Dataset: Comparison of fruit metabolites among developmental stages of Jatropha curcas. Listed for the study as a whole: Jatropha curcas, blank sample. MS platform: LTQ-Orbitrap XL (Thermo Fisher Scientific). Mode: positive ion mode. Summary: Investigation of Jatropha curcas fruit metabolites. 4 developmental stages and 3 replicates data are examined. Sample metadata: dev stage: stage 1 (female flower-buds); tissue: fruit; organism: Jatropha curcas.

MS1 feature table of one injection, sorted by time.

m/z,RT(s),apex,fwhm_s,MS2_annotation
593.215,376,6.1e5,9,
204.087,377,4.0e7,9,
153.076,377,1.3e6,12,
177.062,379,1.4e7,8,
215.018,379,1.8e6,8,
353.116,379,1.1e6,8,
491.183,379,6.1e5,6,
129.066,380,4.8e6,5,
176.092,380,2.0e6,9,
146.081,382,3.8e6,6,
102.091,382,1.9e6,9,
134.056,382,1.8e6,6,
191.103,382,9.4e5,9,
129.066,384,1.0e7,9,
121.122,384,1.6e6,11,
431.162,384,1.4e6,8,
293.063,385,2.0e6,10,
118.086,385,1.5e6,8,
519.178,385,1.3e6,16,
255.107,387,6.8e6,10,
272.134,387,6.8e6,10,
388.181,387,1.8e6,8,
116.071,387,1.4e6,5,
614.250,387,7.8e5,8,
102.091,388,2.2e6,11,
476.197,388,1.1e6,8,
360.150,390,1.1e7,12,
325.113,390,3.0e6,12,
381.079,390,2.5e6,14,
702.267,390,1.9e6,10,
343.124,390,1.8e6,12,
174.076,390,1.7e6,9,
1044.384,390,9.7e5,9,
160.097,390,9.1e5,5,
251.076,390,7.9e5,10,
148.097,390,6.1e5,5,
370.171,392,8.3e5,9,
116.071,394,3.9e7,11,
458.187,394,2.8e6,7,
121.122,394,1.6e6,5,
231.134,394,9.3e5,9,
160.097,395,4.6e6,9,C7H14NO3+
148.097,395,4.0e6,11,
490.213,395,1.3e6,9,
102.091,397,1.9e6,9,
332.155,399,1.8e6,10,
353.085,399,7.7e5,10,
593.193,399,7.1e5,11,
610.219,399,6.7e5,11,
161.092,399,6.4e5,11,
153.076,401,3.4e6,8,
205.118,401,3.4e6,10,
315.129,401,3.1e6,10,
138.055,401,1.2e6,6,
147.022,401,1.0e6,10,
222.097,401,8.9e5,10,
193.071,403,6.3e6,9,
210.097,403,2.1e6,9,
522.203,403,7.7e5,13,
601.156,403,6.8e5,9,
385.134,403,6.6e5,9,
335.064,405,1.8e6,9,
263.016,407,2.2e6,20,
207.050,407,7.0e5,19,
242.087,408,4.9e6,18,
224.077,408,1.6e6,18,
176.092,408,1.3e6,8,
189.040,408,1.0e6,18,
138.055,410,4.4e7,8,
139.058,410,3.2e6,8,
275.103,410,1.0e6,7,
175.108,412,2.2e6,5,
694.204,413,1.6e6,13,
162.113,413,1.2e6,8,
263.087,413,8.5e5,8,
238.038,417,1.4e6,10,
175.108,418,4.8e7,9,
349.208,418,1.6e6,7,
176.111,420,3.5e6,12,
193.071,420,2.5e6,10,
228.108,420,1.1e6,8,
147.065,420,7.4e5,10,
175.111,420,6.0e5,9,
255.097,422,3.9e6,10,
123.055,422,7.9e5,9,
163.060,425,8.1e5,37,
146.045,429,4.4e6,11,
102.091,429,2.3e6,19,
210.061,430,1.8e6,9,
756.277,430,1.3e6,7,
330.139,430,9.5e5,11,
356.119,432,3.9e6,9,
144.102,432,1.4e6,7,
447.171,432,9.7e5,7,
492.192,432,6.6e5,7,
464.197,432,6.4e5,7,
475.166,432,6.1e5,9,
256.082,434,2.0e6,12,
244.093,434,1.6e6,7,
160.097,434,1.2e6,7,
664.117,434,1.1e6,5,
348.070,434,1.1e6,5,
148.097,434,1.1e6,9,
332.562,434,9.7e5,5,
173.056,434,6.9e5,7,
232.118,434,6.7e5,7,
300.129,436,1.4e6,7,
265.092,436,8.9e5,7,
118.086,438,2.0e7,7,
160.097,438,7.3e6,5,
118.086,439,1.9e7,7,
130.086,439,1.3e6,12,
238.092,439,9.3e5,12,
130.098,439,9.2e5,7,
322.150,439,6.5e5,10,
118.086,441,1.1e7,7,
146.092,441,8.8e5,7,
160.097,443,5.9e6,9,
293.008,445,3.1e6,41,
144.102,445,9.3e5,5,
136.062,445,7.0e5,7,
144.102,450,3.8e6,5,
136.062,453,1.0e6,11,
144.102,455,4.7e6,16,C7H14NO2+
121.122,459,1.8e6,7,
102.091,463,2.3e6,9,
118.086,466,2.4e6,18,
102.091,470,2.6e6,16,
103.112,470,6.4e5,13,
102.091,485,2.4e6,8,
121.122,487,1.8e6,14,
102.091,489,2.5e6,18,
158.003,499,8.8e5,29,
144.102,506,1.4e6,25,
158.003,508,9.7e5,13,
102.091,510,2.7e6,19,
810.415,512,2.1e6,670,
103.112,516,6.9e5,17,
102.091,518,2.6e6,6,
121.122,518,2.1e6,44,
150.058,522,1.4e6,8,
158.003,524,1.0e6,53,
136.062,524,7.3e5,13,
150.058,531,2.6e6,21,
102.091,531,2.5e6,17,
144.102,531,1.8e6,9,C7H14NO2+
121.122,539,2.1e6,22,
135.065,541,6.6e5,13,
307.083,548,2.6e6,28,
222.061,552,2.6e6,15,
102.091,563,2.5e6,32,
136.061,567,9.4e5,7,
262.998,567,7.5e5,47,
121.122,569,2.2e6,29,
150.058,569,1.1e6,6,
103.112,569,7.0e5,40,
136.062,572,3.5e7,7,
150.058,572,1.2e7,7,
664.117,572,1.0e6,7,
133.032,572,8.5e5,7,
332.562,572,6.4e5,7,
135.065,574,1.3e6,7,
102.091,579,2.4e6,17,
222.061,583,2.2e6,10,
215.016,584,1.3e6,17,
210.061,586,1.6e7,21,
193.034,586,4.8e6,21,
409.019,586,4.4e6,22,
175.024,586,2.4e6,21,
230.990,586,1.1e6,22,
601.047,586,6.2e5,21,
102.092,588,2.4e6,10,
256.129,588,9.2e5,20,
102.091,595,2.7e6,15,
188.128,599,9.9e5,26,
162.076,601,6.4e5,24,
102.091,603,2.5e6,12,
103.112,604,7.3e5,44,
121.122,606,2.2e6,14,
102.091,608,2.8e6,8,
102.091,624,2.5e6,8,
810.916,624,2.0e6,331,
103.112,626,6.9e5,15,
102.091,627,2.8e6,31,
158.003,635,1.1e6,54,
103.112,639,7.0e5,7,
102.091,643,2.6e6,7,
307.083,646,6.7e6,15,
613.159,646,8.7e5,13,
158.003,656,1.2e6,33,
102.091,662,2.8e6,21,
121.122,662,2.1e6,32,
811.417,662,8.8e5,499,
103.112,662,7.3e5,27,
102.091,675,3.1e6,13,
121.122,677,2.0e6,15,
103.112,677,7.1e5,12,
102.091,687,2.9e6,8,
132.102,687,6.4e5,8,
102.091,691,2.9e6,19,
